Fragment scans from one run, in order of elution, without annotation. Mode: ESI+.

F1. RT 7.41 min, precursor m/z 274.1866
m/z:
100.9940, 119.0049, 139.0552, 145.0200, 148.0612, 161.0691, 163.0320, 181.0427, 183.0830, 189.0493, 192.9625, 207.0593, 210.9731, 225.0682, 228.9834, 233.0755, 251.0862, 274.1873
intensity:
14, 21, 29, 36, 17, 69, 43, 43, 43, 32, 34, 98, 30, 15, 51, 56, 85, 100

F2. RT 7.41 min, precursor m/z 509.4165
m/z:
85.1033, 89.0618, 133.0892, 177.1162, 251.0881, 274.1888, 277.1016, 296.2001, 296.7007, 318.2129, 333.2000, 367.0901, 441.1675, 461.2950, 475.3129, 475.8205, 483.8000, 507.3246
intensity:
14, 91, 100, 35, 16, 11, 12, 54, 16, 11, 14, 18, 29, 12, 13, 15, 13, 58

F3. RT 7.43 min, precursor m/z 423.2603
m/z:
89.0612, 133.0882, 134.9868, 152.9986, 162.9830, 180.9940, 181.9973, 199.0052, 237.0583, 274.1837, 355.2227
intensity:
4, 4, 13, 42, 37, 100, 5, 16, 4, 2, 2

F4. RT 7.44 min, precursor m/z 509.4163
m/z:
85.1034, 89.0616, 133.0893, 177.1160, 251.0875, 274.1874, 277.1007, 296.2008, 296.7039, 341.1122, 367.0943, 369.1855, 385.1027, 441.1638, 461.2890, 475.3164, 475.8176, 507.3188
intensity:
19, 94, 100, 32, 14, 11, 9, 54, 25, 10, 10, 9, 10, 17, 10, 16, 12, 61

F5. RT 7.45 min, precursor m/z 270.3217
m/z:
85.1028, 145.0218, 145.9961, 161.0697, 174.9500, 181.0425, 183.0815, 192.9620, 210.9734, 226.9669, 228.9833, 233.0744, 239.0452, 251.0875, 254.9632, 257.0536, 267.0373, 270.3218
intensity:
12, 12, 10, 16, 20, 16, 12, 33, 45, 10, 59, 11, 10, 22, 13, 23, 11, 100

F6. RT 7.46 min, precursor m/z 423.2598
m/z:
89.0611, 133.0886, 134.9869, 152.9983, 162.9829, 180.9940, 181.9975, 199.0049, 237.0576, 311.1332
intensity:
4, 3, 11, 47, 32, 100, 5, 14, 6, 2

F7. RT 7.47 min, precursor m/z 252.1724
m/z:
100.9934, 119.0041, 126.0466, 137.0165, 139.0557, 145.0216, 148.0595, 161.0690, 163.0319, 181.0428, 189.0477, 207.0586, 210.9718, 225.0696, 228.9821, 233.0753, 234.0810, 252.1733
intensity:
27, 35, 34, 13, 50, 40, 32, 100, 91, 62, 44, 96, 20, 22, 18, 37, 12, 32

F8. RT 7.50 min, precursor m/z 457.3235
m/z:
231.0884, 252.1770, 275.1177, 275.2000, 301.2057, 319.2192, 345.2376, 389.2683, 399.3161, 400.3219, 413.2942, 415.2803, 433.2930, 441.3319, 454.3032, 455.3433, 457.3253
intensity:
1, 1, 1, 1, 1, 1, 1, 2, 6, 1, 1, 1, 1, 1, 2, 6, 100

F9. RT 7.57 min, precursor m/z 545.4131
m/z:
487.3719, 503.3365, 543.3965, 545.4132
intensity:
1, 1, 3, 100

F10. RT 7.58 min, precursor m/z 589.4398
m/z:
547.3616, 587.4264, 589.4403
intensity:
1, 3, 100

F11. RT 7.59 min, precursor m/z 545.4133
m/z:
337.1096, 487.3691, 503.3334, 543.3392, 543.3966, 545.4127
intensity:
1, 1, 1, 1, 4, 100

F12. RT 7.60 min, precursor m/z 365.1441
m/z:
139.0558, 163.0289, 189.0497, 207.0580, 233.0714, 277.0983, 321.1323, 362.7450, 363.2366, 365.1423
intensity:
8, 15, 8, 12, 8, 9, 9, 19, 8, 100

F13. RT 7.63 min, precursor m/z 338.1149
m/z:
161.0665, 163.0257, 207.0606, 233.0773, 249.1253, 251.0847, 277.1038, 338.1134
intensity:
21, 21, 26, 42, 25, 53, 36, 100

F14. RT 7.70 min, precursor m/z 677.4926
m/z:
337.1110, 338.1157, 361.2811, 365.1426, 366.1448, 367.1457, 675.4747, 677.4926
intensity:
8, 1, 1, 15, 3, 1, 2, 100

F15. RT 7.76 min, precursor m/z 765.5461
m/z:
134.0930, 337.1106, 355.2777, 449.2640, 762.4482, 762.5001, 763.5154, 765.5475
intensity:
1, 2, 1, 1, 1, 1, 3, 100

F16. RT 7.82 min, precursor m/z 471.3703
m/z:
147.1253, 229.1593, 246.2016, 251.0528, 261.1154, 307.1134, 363.1769, 383.3383, 425.3497, 453.3416, 454.3436, 469.2646, 469.3539, 471.3735
intensity:
1, 2, 2, 2, 2, 3, 5, 3, 4, 9, 4, 2, 5, 100

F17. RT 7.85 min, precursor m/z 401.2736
m/z:
105.0348, 149.0589, 163.0764, 311.2995, 399.3148, 401.2723
intensity:
3, 3, 3, 3, 100, 25

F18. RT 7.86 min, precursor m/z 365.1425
m/z:
105.0373, 159.0087, 209.0542, 243.0985, 245.0750, 365.1425
intensity:
4, 4, 4, 10, 6, 100

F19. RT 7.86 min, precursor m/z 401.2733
m/z:
93.0720, 113.0604, 125.0218, 163.0790, 299.2383, 375.2221, 399.3161, 401.2732
intensity:
3, 4, 3, 2, 2, 2, 63, 100

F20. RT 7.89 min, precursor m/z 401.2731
m/z:
95.0496, 95.0872, 105.0341, 113.0609, 121.1068, 125.0224, 149.0616, 163.0777, 311.2949, 399.3157, 401.2727
intensity:
3, 2, 3, 7, 2, 8, 2, 3, 3, 64, 100

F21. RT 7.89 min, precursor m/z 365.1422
m/z:
105.0340, 177.0188, 243.1060, 365.1405
intensity:
5, 6, 7, 100

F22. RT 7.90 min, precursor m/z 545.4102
m/z:
121.1040, 337.1109, 542.3824, 543.3453, 543.3957, 545.4113
intensity:
1, 3, 1, 2, 3, 100

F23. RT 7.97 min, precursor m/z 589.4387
m/z:
411.3694, 412.3721, 413.3731, 429.3836, 587.4149, 589.4384
intensity:
78, 20, 2, 3, 3, 100

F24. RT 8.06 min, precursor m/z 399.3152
m/z:
264.2744, 337.1169, 337.2156, 397.3015, 399.3149
intensity:
5, 5, 6, 29, 100

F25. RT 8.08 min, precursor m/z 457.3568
m/z:
105.0689, 121.1005, 133.1048, 161.1360, 173.0242, 193.1633, 215.1465, 421.3520, 422.3553, 437.3447, 439.3223, 439.3647, 455.3564, 457.3571
intensity:
1, 1, 1, 1, 1, 1, 1, 2, 1, 1, 1, 1, 4, 100

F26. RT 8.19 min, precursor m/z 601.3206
m/z:
177.0307, 179.0710, 259.0388, 315.1024, 316.1057, 443.1898, 445.2060, 471.1832, 472.1864, 499.2505, 500.2533, 501.2652, 527.2452, 528.2509, 545.2584, 546.2614, 599.4183, 601.3203
intensity:
3, 14, 17, 40, 6, 4, 2, 10, 3, 11, 3, 4, 14, 4, 16, 4, 2, 100

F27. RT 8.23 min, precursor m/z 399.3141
m/z:
163.0763, 337.1098, 397.2960, 397.3388, 399.3138
intensity:
6, 10, 20, 8, 100

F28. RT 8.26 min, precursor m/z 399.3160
m/z:
337.1078, 397.2973, 399.3136
intensity:
7, 23, 100

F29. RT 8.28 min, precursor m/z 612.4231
m/z:
267.1645, 269.1424, 317.1811, 337.1012, 609.3521, 609.4172, 609.9129, 610.3606, 610.4288, 612.4238
intensity:
2, 2, 3, 3, 4, 8, 2, 3, 7, 100

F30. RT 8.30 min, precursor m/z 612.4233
m/z:
175.1368, 267.1619, 317.1765, 609.4197, 609.9161, 610.4232, 612.4228
intensity:
2, 1, 1, 6, 4, 4, 100

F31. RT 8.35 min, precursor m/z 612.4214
m/z:
179.0676, 313.2012, 315.1018, 317.1771, 337.1098, 389.2575, 561.2426, 609.4131, 609.9091, 610.3172, 610.3765, 610.4225, 612.4218
intensity:
1, 1, 1, 1, 1, 1, 1, 3, 1, 1, 1, 2, 100

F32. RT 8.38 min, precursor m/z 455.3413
m/z:
331.2146, 436.3352, 437.3455, 452.3253, 452.5245, 453.3381, 455.3394
intensity:
4, 4, 7, 9, 4, 16, 100

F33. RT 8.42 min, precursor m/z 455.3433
m/z:
121.1056, 437.3362, 452.5321, 453.2994, 453.3395, 455.3393
intensity:
3, 4, 5, 5, 5, 100

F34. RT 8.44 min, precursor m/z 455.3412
m/z:
121.1036, 435.3339, 437.3465, 452.5243, 453.3457, 455.3395
intensity:
7, 5, 5, 7, 9, 100

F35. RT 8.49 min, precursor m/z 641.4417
m/z:
305.1611, 325.2044, 337.1130, 558.7783, 638.4091, 638.4349, 638.9192, 639.4307, 639.9064, 641.4440
intensity:
3, 6, 5, 2, 3, 3, 2, 10, 2, 100

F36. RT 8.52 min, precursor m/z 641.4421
m/z:
305.1614, 325.2018, 337.1059, 338.1151, 460.8140, 638.4239, 638.4980, 638.9281, 639.4397, 641.4420
intensity:
2, 2, 3, 1, 1, 3, 1, 2, 6, 100

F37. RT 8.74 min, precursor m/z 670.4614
m/z:
175.1357, 337.1077, 365.1474, 389.2556, 447.2982, 667.0908, 667.4395, 667.5160, 667.9389, 668.3969, 668.5241, 670.4603
intensity:
1, 1, 1, 1, 1, 1, 2, 3, 1, 1, 1, 100

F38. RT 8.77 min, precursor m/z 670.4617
m/z:
117.0929, 118.0967, 175.1347, 233.1712, 389.2484, 447.2959, 505.3387, 563.3774, 667.4250, 667.4586, 667.5239, 668.4633, 668.9114, 670.4628
intensity:
1, 1, 1, 1, 1, 1, 1, 1, 1, 1, 1, 1, 1, 100

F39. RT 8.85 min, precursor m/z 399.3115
m/z:
105.0343, 135.0044, 397.3335, 399.3103
intensity:
7, 6, 25, 100

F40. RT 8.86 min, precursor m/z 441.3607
m/z:
105.0698, 109.1025, 137.1320, 177.1654, 189.1658, 215.1817, 233.1953, 235.1748, 287.2340, 423.3719, 438.3501
intensity:
30, 35, 29, 50, 59, 24, 30, 40, 74, 44, 100

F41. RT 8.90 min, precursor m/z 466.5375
m/z:
133.1017, 466.5386
intensity:
4, 100

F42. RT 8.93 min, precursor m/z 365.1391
m/z:
90.9771, 158.9650, 226.9523, 243.0973, 300.8879, 365.1410
intensity:
29, 13, 12, 6, 6, 100

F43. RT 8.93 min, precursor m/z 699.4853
m/z:
117.0916, 186.1249, 226.9548, 337.1113, 696.4448, 696.7702, 697.4575, 697.5014, 697.9724, 699.4828
intensity:
2, 2, 3, 1, 1, 1, 2, 2, 2, 100

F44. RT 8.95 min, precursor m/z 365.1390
m/z:
90.9764, 158.9665, 226.9520, 243.1033, 363.2152, 365.1378
intensity:
32, 19, 6, 8, 7, 100

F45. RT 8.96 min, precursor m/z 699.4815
m/z:
117.0928, 157.1040, 158.9663, 184.0765, 226.9569, 311.2971, 331.2124, 401.2308, 447.2901, 505.3467, 621.4078, 664.4430, 696.4302, 696.4690, 697.4650, 697.9728, 699.4819
intensity:
1, 1, 1, 1, 2, 1, 1, 1, 1, 1, 1, 1, 1, 1, 2, 2, 100

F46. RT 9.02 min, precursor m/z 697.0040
m/z:
186.1244, 389.2545, 447.2927, 505.3380, 621.4265, 637.3650, 638.3808, 664.4451, 664.9368, 693.4619, 694.4642, 695.2336, 695.4689
intensity:
19, 25, 28, 46, 18, 77, 29, 40, 21, 100, 78, 31, 74

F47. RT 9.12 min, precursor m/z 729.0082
m/z:
280.2632, 298.2821, 389.2530, 447.2951, 552.5026, 553.5073, 570.5184, 599.4298, 600.4272, 621.4250, 725.5073, 725.6752, 725.8393, 726.1702, 726.5052, 726.8409, 727.4517, 729.0074
intensity:
3, 3, 2, 3, 8, 3, 3, 4, 3, 2, 41, 2, 76, 42, 23, 10, 3, 100

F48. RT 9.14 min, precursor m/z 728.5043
m/z:
389.2572, 505.3401, 552.5024, 563.3779, 599.4308, 600.4347, 679.4686, 724.9781, 725.5024, 725.6565, 725.8414, 725.9940, 726.0959, 726.1737, 726.4185, 726.5112, 726.8434, 728.5046
intensity:
1, 1, 1, 1, 4, 2, 1, 2, 24, 1, 29, 1, 1, 21, 1, 11, 4, 100

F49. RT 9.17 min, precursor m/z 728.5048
m/z:
117.0909, 175.1331, 389.2540, 414.3040, 505.3422, 552.5008, 599.4364, 600.4361, 679.4727, 725.5046, 725.8381, 725.9553, 726.0861, 726.1732, 726.4197, 726.5055, 726.8403, 728.5050
intensity:
1, 1, 1, 1, 1, 1, 2, 1, 1, 17, 21, 1, 1, 13, 1, 7, 3, 100

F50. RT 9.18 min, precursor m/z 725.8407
m/z:
117.0910, 175.1372, 233.1807, 313.1995, 380.2440, 389.2500, 438.2903, 447.3035, 496.3311, 505.3382, 564.3762, 599.4367, 600.4366, 679.4666, 722.4784, 723.3943, 723.5104, 725.8387
intensity:
4, 3, 3, 3, 2, 3, 3, 3, 3, 4, 3, 14, 4, 3, 5, 7, 21, 100

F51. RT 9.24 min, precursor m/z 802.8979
m/z:
184.0749, 186.1287, 337.1045, 409.2654, 525.3521, 799.5140, 799.5958, 800.4772, 800.5296, 800.5873, 802.8961
intensity:
5, 3, 3, 4, 4, 7, 14, 3, 5, 7, 100

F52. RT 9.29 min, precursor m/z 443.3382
m/z:
222.9128, 440.4195, 441.3318, 443.3387
intensity:
5, 14, 8, 100

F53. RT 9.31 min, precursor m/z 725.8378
m/z:
117.0910, 337.1223, 380.2483, 409.2751, 438.2910, 447.2942, 496.3373, 496.8461, 505.3418, 550.7796, 563.3782, 603.4011, 621.4229, 667.3323, 679.4594, 723.3973, 723.5031, 725.8380
intensity:
2, 2, 2, 4, 2, 2, 1, 2, 2, 2, 2, 1, 3, 2, 2, 8, 12, 100

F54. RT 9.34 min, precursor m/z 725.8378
m/z:
175.1255, 186.1258, 233.1726, 337.1098, 389.2558, 438.7915, 447.2993, 467.3168, 496.3373, 525.3500, 554.3660, 612.4160, 621.4207, 667.3398, 679.4615, 723.3956, 723.5031, 725.8382
intensity:
1, 3, 1, 3, 1, 1, 2, 1, 2, 1, 2, 2, 2, 2, 1, 6, 7, 100

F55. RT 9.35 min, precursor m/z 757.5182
m/z:
117.0910, 184.0752, 216.9289, 226.9508, 389.2538, 447.2960, 505.3300, 563.3849, 621.4183, 679.4617, 754.5052, 755.5151, 755.5678, 757.5256
intensity:
1, 1, 1, 1, 1, 1, 1, 1, 1, 1, 3, 1, 2, 100

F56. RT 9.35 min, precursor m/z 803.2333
m/z:
226.9560, 380.2502, 409.2722, 438.2895, 467.3109, 467.8126, 496.3420, 525.3582, 525.8703, 612.4115, 737.5369, 783.8893, 799.5901, 800.5113, 800.5715, 801.5351, 801.5871, 803.2296
intensity:
2, 2, 4, 3, 3, 2, 3, 2, 2, 2, 2, 2, 2, 2, 4, 3, 2, 100

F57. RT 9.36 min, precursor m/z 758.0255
m/z:
175.1354, 389.2500, 457.3149, 505.3412, 563.3827, 621.4200, 755.5046, 755.5640, 758.0277
intensity:
1, 1, 1, 1, 1, 1, 1, 1, 100

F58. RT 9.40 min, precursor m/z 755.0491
m/z:
117.0919, 157.1052, 175.1370, 186.1246, 331.2151, 371.2428, 389.2517, 390.2548, 447.2956, 505.3357, 506.3376, 563.3710, 621.4222, 679.4689, 737.5138, 751.5267, 752.5303, 753.5284
intensity:
65, 45, 57, 23, 29, 29, 51, 26, 100, 73, 25, 55, 47, 31, 33, 87, 65, 54

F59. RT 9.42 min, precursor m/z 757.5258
m/z:
117.0920, 389.2537, 447.2957, 505.3366, 563.3831, 679.4661, 755.5424, 755.5703, 757.5255
intensity:
1, 1, 1, 1, 1, 1, 1, 1, 100

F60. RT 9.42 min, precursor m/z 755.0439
m/z:
117.0908, 157.1052, 175.1344, 186.1243, 233.1773, 331.2128, 389.2492, 447.2919, 505.3408, 561.3640, 563.3830, 621.4269, 679.4610, 737.5072, 751.5126, 752.5281, 753.4249, 753.5414
intensity:
44, 26, 35, 28, 36, 27, 42, 46, 70, 28, 54, 39, 40, 39, 52, 100, 26, 66

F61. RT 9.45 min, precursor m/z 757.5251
m/z:
117.0909, 389.2518, 447.2911, 505.3405, 563.3830, 679.4643, 755.5559, 757.5261
intensity:
1, 1, 1, 1, 1, 1, 1, 100

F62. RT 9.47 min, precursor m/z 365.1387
m/z:
90.9769, 105.0351, 158.9677, 226.9528, 240.9200, 300.8850, 365.1396
intensity:
62, 5, 34, 13, 6, 7, 100

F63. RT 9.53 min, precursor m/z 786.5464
m/z:
226.9538, 337.1014, 365.1427, 447.2936, 466.8637, 505.3404, 534.8545, 563.3718, 757.5279, 758.0217, 783.5420, 783.5945, 783.8695, 784.0347, 784.4311, 784.5515, 784.6035, 786.5471
intensity:
2, 1, 1, 1, 1, 1, 1, 1, 1, 1, 4, 3, 2, 1, 1, 3, 2, 100

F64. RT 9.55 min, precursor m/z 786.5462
m/z:
117.0917, 175.1362, 186.1250, 365.1414, 447.2950, 466.8670, 563.3780, 737.5163, 783.5572, 783.6086, 783.8826, 784.2148, 784.5467, 784.5939, 786.5477
intensity:
1, 1, 1, 1, 1, 1, 1, 1, 1, 1, 1, 1, 2, 1, 100

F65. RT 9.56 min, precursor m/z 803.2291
m/z:
117.0915, 175.1374, 186.1284, 226.9527, 380.2498, 380.7517, 409.2748, 438.2888, 438.7919, 447.2967, 467.8155, 496.3363, 621.4210, 737.5061, 795.5585, 801.3026, 801.5581, 803.2283
intensity:
2, 2, 2, 2, 2, 2, 2, 2, 1, 3, 1, 1, 2, 1, 1, 1, 3, 100

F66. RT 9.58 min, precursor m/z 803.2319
m/z:
117.0939, 226.9525, 389.2513, 409.2769, 438.2953, 438.7958, 447.2988, 467.8170, 496.3408, 505.3379, 525.3555, 554.3731, 563.3745, 583.3974, 679.4600, 737.5156, 801.5693, 803.2294
intensity:
3, 3, 2, 2, 2, 2, 2, 2, 2, 2, 2, 2, 2, 2, 1, 2, 2, 100

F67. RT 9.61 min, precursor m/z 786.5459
m/z:
175.1343, 186.1270, 389.2556, 447.3005, 505.3389, 563.3851, 621.4255, 679.4657, 783.5370, 786.5470
intensity:
1, 1, 1, 1, 1, 1, 1, 1, 1, 100

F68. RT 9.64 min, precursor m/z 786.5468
m/z:
117.0908, 175.1355, 447.2936, 563.3809, 737.5021, 783.5505, 783.5980, 786.5464
intensity:
1, 1, 1, 1, 1, 1, 1, 100

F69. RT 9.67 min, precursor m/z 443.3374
m/z:
240.9182, 440.4236, 441.3285, 443.3387
intensity:
4, 5, 9, 100

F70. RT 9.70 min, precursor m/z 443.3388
m/z:
337.1065, 389.1745, 440.4227, 443.3385
intensity:
5, 4, 4, 100

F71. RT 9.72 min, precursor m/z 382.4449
m/z:
382.4442
intensity:
100

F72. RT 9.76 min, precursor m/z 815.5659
m/z:
117.0924, 157.1060, 184.0740, 186.1260, 226.9535, 233.1763, 337.1060, 438.3064, 447.2950, 467.3139, 505.3371, 506.3395, 563.3855, 679.4662, 737.5201, 738.5118, 795.5524, 815.5665
intensity:
1, 1, 1, 1, 1, 1, 2, 1, 1, 1, 1, 1, 1, 1, 1, 1, 1, 100

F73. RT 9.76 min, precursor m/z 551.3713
m/z:
226.9529, 240.9186, 337.1100, 338.1038, 549.5179, 551.3734
intensity:
10, 24, 14, 8, 9, 100

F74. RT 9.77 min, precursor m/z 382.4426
m/z:
158.1920, 177.0524, 382.4418
intensity:
4, 4, 100

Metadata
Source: Homo sapiens
Mass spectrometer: impact
Run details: clinical group: type 1 diabetes; method: C18 reverse phase, positive ESI, Bruker Maxis Impact; extract: methanol-water (1:1); material: feces
Dataset: SEED Grants - - Fecal
Tags: GNPS, SEED Grants, Metabolomics, Fecal
Accession: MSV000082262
